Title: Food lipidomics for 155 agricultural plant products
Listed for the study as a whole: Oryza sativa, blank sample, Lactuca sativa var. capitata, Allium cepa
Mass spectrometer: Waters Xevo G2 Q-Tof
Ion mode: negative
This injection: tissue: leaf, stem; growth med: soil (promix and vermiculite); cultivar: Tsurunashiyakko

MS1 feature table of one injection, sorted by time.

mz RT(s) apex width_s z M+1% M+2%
320.716 553 7.6e2 2 - - -
123.056 553 2.3e2 2 - - -
940.559 553 4.4e2 3 - - -
187.945 553 3.8e2 5 - - -
729.426 553 3.4e2 3 - - -
194.080 553 2.3e2 4 - - -
286.754 553 2.1e2 3 - - -
162.846 553 2.0e2 2 - - -
101.934 553 2.0e2 4 - - -
197.813 554 6.2e2 2 - - -
952.530 554 2.3e2 3 - - -
169.876 554 3.1e2 2 - - -
158.973 554 3.0e2 2 - - -
106.039 554 3.8e2 1 - - -
695.469 554 6.7e2 4 - - -
195.809 555 5.6e2 2 - - -
320.724 555 3.6e2 4 - - -
199.806 555 3.4e2 2 - - -
976.815 555 4.8e2 5 - - -
182.839 555 2.7e2 4 - - -
672.466 555 5.4e2 7 - - -
694.452 555 4.5e2 1 - - -
699.493 555 3.4e2 2 - - -
322.716 556 4.8e2 3 - - -
754.439 556 2.4e2 2 - - -
977.830 556 2.8e2 4 - - -
769.434 556 2.0e2 2 - - -
937.534 556 5.8e2 4 1 69 49
695.475 556 5.0e2 3 - - -
224.904 557 2.2e2 2 - - -
673.486 557 4.8e2 2 - - -
158.977 557 6.0e2 3 - - -
694.460 557 4.7e2 6 - - -
696.474 557 3.8e2 4 - - -
732.447 558 4.4e2 3 - - -
699.503 558 2.4e2 2 - - -
109.039 558 7.9e2 3 - - -
197.810 558 6.2e2 4 - - -
199.805 558 3.5e2 2 - - -
148.051 558 2.0e2 4 - - -
